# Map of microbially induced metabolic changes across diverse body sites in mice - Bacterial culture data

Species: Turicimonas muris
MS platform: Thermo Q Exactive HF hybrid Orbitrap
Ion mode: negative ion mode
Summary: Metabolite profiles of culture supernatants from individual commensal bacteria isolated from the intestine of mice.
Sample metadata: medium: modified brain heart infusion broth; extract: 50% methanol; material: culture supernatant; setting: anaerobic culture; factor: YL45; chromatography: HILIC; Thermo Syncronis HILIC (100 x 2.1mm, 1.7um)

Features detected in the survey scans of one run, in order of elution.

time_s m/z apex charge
427 571.940 1.5e4 -
427 623.953 1.2e4 -
427 328.106 1.2e4 -
427 341.976 1.2e4 -
427 235.108 1.1e4 -
427 419.992 9.4e4 1
427 331.106 9.2e4 -
427 319.075 7.8e4 1
427 84.990 7.4e4 -
427 293.973 7.3e4 1
427 232.004 7.2e4 1
427 401.196 6.1e4 1
427 299.113 5.6e4 1
427 487.979 4.9e4 1
427 367.978 4.0e4 -
427 361.960 3.3e4 -
427 352.085 3.3e4 1
427 299.991 3.2e4 -
427 435.965 3.0e4 -
427 429.216 2.9e4 -
427 208.091 2.4e4 -
427 555.966 2.3e4 -
427 397.018 2.0e4 -
427 387.062 1.9e4 -
427 288.122 1.7e4 -
427 497.934 1.6e4 -
427 112.962 1.4e4 -
427 100.040 1.2e4 -
427 273.989 1.1e4 -
428 345.119 2.1e4 -
428 260.056 1.3e4 -
428 188.035 1.1e4 -
429 112.995 1.4e4 -
429 113.008 7.2e4 -
429 331.103 4.6e4 -
429 191.931 2.5e4 -
429 248.079 1.2e4 -
429 343.197 1.1e4 -
431 318.148 3.4e4 -
431 239.103 1.9e4 -
431 299.918 1.8e4 -
431 112.978 1.7e4 -
432 84.990 6.9e4 -
432 364.186 2.9e4 1
433 182.873 1.1e4 -
434 159.869 9.7e4 -
434 249.807 6.2e4 -
434 113.008 5.3e4 -
434 228.798 2.0e4 -
434 102.948 9.6e4 -
434 351.041 5.3e4 1
434 261.123 4.3e4 1
434 414.064 3.0e4 -
434 399.094 2.8e4 -
434 419.028 1.9e4 -
434 286.103 1.1e4 -
434 487.015 1.1e4 -
435 316.738 5.5e4 -
435 402.116 3.5e4 -
435 226.799 2.7e4 -
435 185.056 2.4e4 -
435 305.035 1.8e4 -
435 482.051 1.8e4 -
435 299.027 1.6e4 -
435 320.160 1.4e4 -
436 316.186 7.5e4 1
436 188.932 5.2e4 -
436 180.875 1.8e4 -
436 384.173 1.2e4 -
437 113.008 5.0e4 -
437 85.999 1.4e4 -
437 331.103 6.8e4 -
437 521.184 4.2e4 1
437 318.736 2.2e4 -
437 277.118 1.9e4 1
438 105.989 6.5e4 -
438 113.007 5.9e4 -
438 311.048 4.6e4 1
438 105.960 4.2e4 -
438 431.228 3.0e4 1
438 112.962 2.2e4 -
438 391.197 2.1e4 -
438 599.317 1.2e4 1
439 226.801 4.9e4 -
439 333.030 2.1e4 -
439 357.213 1.6e4 -
439 265.043 1.3e4 -
439 372.212 2.7e4 1
439 300.134 2.0e4 -
440 354.163 3.8e4 1
442 144.943 2.9e4 -
442 318.148 1.5e4 -
442 430.028 1.2e4 -
442 299.121 4.3e4 1
442 272.160 2.1e4 -
442 342.177 1.4e4 -
443 303.095 5.8e4 1
443 146.082 3.2e4 -
443 333.074 1.8e4 -
443 329.988 1.8e4 -
443 257.161 1.3e4 -
443 406.196 1.2e4 -
443 219.076 1.1e4 -
443 320.032 1.1e4 -
443 378.165 1.1e4 -
444 255.131 3.9e4 1
444 142.981 1.8e4 -
444 252.045 1.7e4 -
444 103.003 1.6e4 -
444 303.166 1.6e4 -
444 347.121 1.4e4 -
444 228.084 1.2e4 -
445 279.134 1.0e5 1
445 383.121 7.7e4 1
445 332.014 5.3e4 1
445 384.027 5.1e4 1
445 238.024 2.1e4 -
445 202.048 2.1e4 -
445 270.035 2.1e4 -
445 400.001 1.8e4 -
445 156.063 1.5e4 -
445 451.108 1.5e4 -
445 140.985 1.5e4 -
445 452.014 1.3e4 -
445 533.158 1.3e4 -
445 377.084 1.2e4 -
445 274.118 1.1e4 -
445 161.045 7.7e4 1
445 84.990 7.2e4 -
445 455.100 5.8e4 1
445 465.171 5.4e4 1
445 325.995 4.6e4 1
445 179.055 3.3e4 -
445 153.032 2.3e4 -
445 348.158 1.9e4 -
445 289.955 1.6e4 -
445 347.977 1.3e4 -
445 287.955 1.1e4 -
446 341.107 7.6e4 1
446 560.274 1.3e4 1
446 388.147 1.3e4 -
447 135.970 4.5e4 -
448 184.072 2.1e4 -
448 350.170 2.1e4 1
448 286.103 1.8e4 -
448 401.239 1.2e4 1
448 398.189 2.9e4 1
448 84.009 2.0e4 -
448 587.266 1.9e4 1
448 297.144 1.5e4 -
449 545.280 1.3e4 1
450 213.123 3.7e4 1
450 595.271 2.3e4 1
451 153.032 3.2e4 -
451 358.197 3.0e4 1
451 333.105 1.2e4 -
452 134.865 8.0e4 -
452 136.862 5.0e4 -
452 192.928 3.5e4 -
452 245.095 2.8e4 -
452 136.861 1.5e4 -
452 181.071 1.2e4 -
452 83.025 1.1e4 -
452 469.115 1.1e4 -
452 111.020 3.6e4 -
452 117.019 1.8e4 -
452 457.192 1.3e4 -
453 373.004 5.8e4 -
453 372.212 4.2e4 1
453 304.132 2.9e4 -
453 394.985 1.2e4 -
454 166.054 8.7e4 1
454 284.098 4.7e4 1
454 749.349 3.3e4 -
454 585.302 1.4e4 1
454 298.176 1.4e4 -
454 344.181 1.3e4 -
455 332.099 9.9e4 1
455 249.807 5.9e4 -
455 291.145 4.8e4 1
455 337.150 3.6e4 1
455 210.124 2.2e4 -
455 332.107 1.6e4 -
455 134.047 1.1e4 -
455 396.031 1.4e4 -
455 392.181 1.3e4 -
456 112.963 6.3e4 -
456 113.007 6.3e4 -
456 193.072 4.2e4 -
456 123.911 1.8e4 -
457 332.920 3.8e4 -
457 554.231 1.9e4 -
458 561.277 3.5e4 -
458 210.087 2.9e4 -
458 520.908 1.9e4 -
458 429.233 1.5e4 -
458 470.223 1.5e4 1
458 409.244 1.3e4 1
458 265.118 8.7e4 1
458 384.934 7.0e4 1
